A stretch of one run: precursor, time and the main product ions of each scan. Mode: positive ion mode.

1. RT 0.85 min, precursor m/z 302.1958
81.068:168 / 102.095:349 / 102.971:181 / 157.080:201 / 162.072:201 / 229.050:154 / 255.990:168 / 274.131:201 / 283.049:148 / 302.195:999

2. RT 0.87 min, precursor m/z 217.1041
97.063:111 / 152.969:235 / 153.092:131 / 157.084:183 / 206.027:137 / 217.103:999

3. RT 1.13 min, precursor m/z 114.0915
114.069:278 / 114.092:999

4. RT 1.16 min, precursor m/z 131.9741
97.061:202 / 113.965:284 / 131.976:999

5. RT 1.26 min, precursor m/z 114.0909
97.063:138 / 114.091:999

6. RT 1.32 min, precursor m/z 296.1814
152.027:124 / 164.910:116 / 181.072:140 / 183.097:999 / 184.106:108 / 201.106:72 / 228.075:180 / 264.073:128 / 268.267:104 / 293.179:116

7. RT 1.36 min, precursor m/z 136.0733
100.932:61 / 136.073:999

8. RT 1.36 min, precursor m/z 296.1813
114.092:103 / 159.068:83 / 165.102:78 / 183.099:999 / 184.105:123 / 201.103:70 / 203.915:68 / 231.104:78 / 236.099:78 / 270.922:70

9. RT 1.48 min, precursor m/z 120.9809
84.958:999 / 102.974:218 / 120.980:470

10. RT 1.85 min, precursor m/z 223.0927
120.082:284 / 154.047:73 / 205.045:302 / 223.096:999

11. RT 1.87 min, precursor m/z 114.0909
84.096:58 / 114.091:999

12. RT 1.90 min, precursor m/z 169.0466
85.052:227 / 101.062:265 / 114.964:144 / 145.062:280 / 159.013:318 / 169.046:999

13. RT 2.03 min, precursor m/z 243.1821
84.085:51 / 101.022:46 / 102.091:995 / 103.090:74 / 123.117:263 / 123.157:49 / 124.120:110 / 128.109:116 / 185.163:47 / 243.184:999

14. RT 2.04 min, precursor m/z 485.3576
102.090:540 / 121.064:252 / 123.115:252 / 184.169:306 / 283.159:261 / 285.692:270 / 397.139:270 / 416.503:342 / 455.876:351 / 485.358:999

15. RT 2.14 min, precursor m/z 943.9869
167.068:243 / 500.001:207 / 508.911:207 / 604.954:252 / 652.763:279 / 684.174:171 / 758.687:234 / 770.476:297 / 817.735:225 / 943.987:999

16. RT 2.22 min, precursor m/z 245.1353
86.096:166 / 100.074:87 / 102.092:87 / 163.107:76 / 193.875:101 / 200.133:76 / 216.977:83 / 221.948:83 / 233.000:73 / 245.137:999

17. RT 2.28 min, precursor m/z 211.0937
89.052:226 / 123.044:321 / 130.046:269 / 162.025:156 / 165.099:174 / 166.109:295 / 167.070:156 / 177.090:209 / 193.085:200 / 211.093:999

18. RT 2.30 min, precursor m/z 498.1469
185.080:999 / 186.078:736 / 201.084:579 / 219.047:754 / 231.162:543 / 419.793:683 / 453.151:806 / 454.852:579 / 474.899:526 / 498.153:543

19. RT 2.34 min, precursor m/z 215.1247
111.077:250 / 154.050:220 / 155.107:151 / 167.068:220 / 171.102:106 / 180.949:189 / 182.937:166 / 199.151:182 / 215.126:999

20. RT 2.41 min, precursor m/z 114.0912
96.081:109 / 114.092:999

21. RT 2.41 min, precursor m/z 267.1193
123.042:225 / 163.114:250 / 178.008:266 / 205.085:250 / 216.962:233 / 219.920:283 / 221.038:258 / 221.118:250 / 223.091:266 / 267.121:999

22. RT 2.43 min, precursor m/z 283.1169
111.081:121 / 124.016:131 / 165.168:126 / 177.059:170 / 193.002:131 / 216.977:136 / 259.026:136 / 266.122:121 / 279.041:121 / 283.115:999

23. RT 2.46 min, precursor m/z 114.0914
88.045:135 / 114.092:999

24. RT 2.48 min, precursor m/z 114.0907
96.080:147 / 114.092:999

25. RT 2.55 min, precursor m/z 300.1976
102.091:350 / 115.036:176 / 123.117:243 / 193.139:146 / 194.144:143 / 202.106:633 / 216.123:523 / 218.808:153 / 298.210:143 / 300.197:999

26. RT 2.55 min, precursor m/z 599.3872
102.091:259 / 216.126:230 / 265.194:237 / 283.165:259 / 297.179:237 / 359.916:316 / 385.274:309 / 416.225:259 / 445.055:323 / 599.391:999

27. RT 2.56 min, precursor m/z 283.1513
95.047:268 / 141.088:250 / 153.124:205 / 183.101:205 / 187.040:348 / 209.083:259 / 264.908:232 / 265.100:294 / 265.148:205 / 283.149:999

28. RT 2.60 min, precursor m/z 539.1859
157.075:403 / 251.132:289 / 295.130:307 / 367.127:289 / 421.120:298 / 423.109:289 / 452.146:350 / 480.181:342 / 496.721:324 / 539.183:999

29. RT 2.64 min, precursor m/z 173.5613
95.082:714 / 98.023:550 / 111.080:469 / 127.115:612 / 134.941:510 / 154.047:510 / 154.996:999 / 156.933:571 / 157.075:754 / 157.093:693

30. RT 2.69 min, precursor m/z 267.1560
118.029:92 / 143.092:107 / 163.079:75 / 171.945:107 / 191.087:81 / 191.122:75 / 192.110:95 / 193.097:95 / 245.072:124 / 267.155:999

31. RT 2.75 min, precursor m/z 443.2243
184.935:121 / 227.125:718 / 228.124:101 / 233.076:121 / 239.035:113 / 239.088:999 / 239.124:101 / 240.093:277 / 253.096:105 / 279.169:109

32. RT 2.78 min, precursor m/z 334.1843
112.080:208 / 113.059:224 / 175.085:200 / 191.021:264 / 205.120:240 / 223.128:240 / 229.904:240 / 315.080:256 / 323.958:248 / 334.188:999

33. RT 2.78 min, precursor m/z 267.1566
114.096:161 / 156.078:156 / 170.065:133 / 178.147:142 / 193.080:123 / 214.911:118 / 241.231:156 / 249.112:118 / 257.099:137 / 267.156:999

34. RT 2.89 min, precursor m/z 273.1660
103.068:80 / 122.096:65 / 185.038:70 / 205.008:63 / 207.095:90 / 211.100:68 / 219.094:60 / 241.153:75 / 250.028:95 / 273.168:999

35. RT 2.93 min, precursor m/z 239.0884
120.990:221 / 126.094:243 / 153.097:228 / 161.061:178 / 165.091:171 / 181.045:264 / 191.071:228 / 205.117:171 / 208.928:185 / 239.086:999

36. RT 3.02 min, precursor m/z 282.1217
81.027:477 / 176.122:477 / 196.008:567 / 208.085:537 / 227.133:939 / 228.133:805 / 245.072:999 / 246.144:671 / 254.108:656 / 273.993:522

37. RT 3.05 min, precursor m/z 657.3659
215.142:281 / 220.107:263 / 313.160:300 / 387.104:263 / 410.828:336 / 427.269:263 / 482.445:390 / 585.170:263 / 655.372:300 / 657.365:999

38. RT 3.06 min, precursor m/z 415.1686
113.075:125 / 185.049:153 / 211.066:165 / 212.068:121 / 251.161:133 / 296.092:168 / 315.083:125 / 339.088:133 / 355.136:999 / 356.142:321

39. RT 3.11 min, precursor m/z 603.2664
209.049:54 / 227.060:254 / 245.070:322 / 246.073:62 / 263.079:358 / 281.088:35 / 415.164:999 / 416.169:278 / 417.167:48 / 433.176:150

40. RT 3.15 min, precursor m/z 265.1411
133.064:117 / 166.055:133 / 167.086:109 / 173.093:129 / 176.109:117 / 205.081:109 / 207.035:113 / 243.106:113 / 247.092:129 / 265.145:999

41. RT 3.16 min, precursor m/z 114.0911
108.961:55 / 114.093:999

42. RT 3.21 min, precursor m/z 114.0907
113.761:102 / 114.091:999 / 114.382:161 / 114.514:97

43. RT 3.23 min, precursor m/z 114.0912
113.960:166 / 114.092:999

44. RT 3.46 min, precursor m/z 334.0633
137.056:999 / 151.049:510 / 159.083:489 / 167.069:673 / 174.151:530 / 199.092:530 / 292.137:775 / 323.102:591 / 327.177:734 / 331.986:917

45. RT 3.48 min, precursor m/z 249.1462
135.079:545 / 138.131:848 / 158.113:726 / 174.164:757 / 230.058:999 / 230.956:575 / 231.110:605 / 231.141:999 / 231.935:697 / 233.067:697

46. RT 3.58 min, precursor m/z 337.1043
107.044:287 / 197.063:217 / 257.155:248 / 275.121:209 / 277.143:318 / 283.016:240 / 295.243:287 / 335.181:287 / 335.230:232 / 337.102:999

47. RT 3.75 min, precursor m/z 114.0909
96.967:118 / 114.092:999

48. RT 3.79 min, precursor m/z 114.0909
114.092:999

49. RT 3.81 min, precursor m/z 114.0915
114.091:999 / 114.520:62

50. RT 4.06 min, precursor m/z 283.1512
139.109:102 / 180.077:102 / 195.142:121 / 206.068:167 / 221.148:116 / 224.904:121 / 263.085:209 / 264.912:112 / 270.923:163 / 283.153:999

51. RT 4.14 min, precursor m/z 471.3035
123.114:310 / 146.080:263 / 238.947:271 / 243.130:248 / 250.839:263 / 388.911:294 / 398.199:341 / 413.358:279 / 457.258:263 / 471.310:999

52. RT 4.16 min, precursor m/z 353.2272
145.023:120 / 158.150:202 / 159.123:207 / 212.091:142 / 233.128:126 / 241.144:120 / 294.124:126 / 320.134:131 / 337.195:164 / 353.226:999

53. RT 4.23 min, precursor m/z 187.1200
77.007:173 / 176.959:148 / 187.120:999

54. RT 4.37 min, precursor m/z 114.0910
110.976:243 / 114.090:999

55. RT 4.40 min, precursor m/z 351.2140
214.928:243 / 249.110:270 / 268.156:252 / 291.089:360 / 306.179:225 / 315.189:279 / 324.047:243 / 347.374:252 / 349.285:288 / 351.210:999

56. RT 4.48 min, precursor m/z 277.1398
91.051:68 / 115.115:71 / 151.897:94 / 155.919:82 / 201.048:146 / 212.921:73 / 219.052:176 / 230.929:119 / 252.143:78 / 277.140:999

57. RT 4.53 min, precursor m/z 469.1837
161.038:152 / 262.192:157 / 285.941:162 / 319.110:201 / 413.334:157 / 427.169:162 / 433.278:152 / 449.194:137 / 466.252:137 / 469.184:999

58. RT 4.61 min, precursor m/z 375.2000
113.060:999 / 114.064:215 / 134.095:252 / 135.084:222 / 151.047:192 / 155.105:229 / 197.049:192 / 238.209:200 / 309.141:222 / 331.032:207

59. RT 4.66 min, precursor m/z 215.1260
95.088:182 / 104.998:159 / 105.055:999 / 106.058:222 / 123.067:190 / 146.059:198 / 191.032:182 / 202.955:325 / 205.111:301 / 215.128:278

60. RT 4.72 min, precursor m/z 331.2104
95.091:263 / 97.106:354 / 131.084:200 / 158.882:218 / 189.112:999 / 189.141:281 / 218.008:227 / 232.943:272 / 248.099:309 / 313.192:227

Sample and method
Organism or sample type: Homo sapiens
MS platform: maXis
Time: Week 7
Method: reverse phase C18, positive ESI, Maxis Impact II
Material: skin swab, lower back
Clinical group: healthy
Project: Lululemon clothes study
Repository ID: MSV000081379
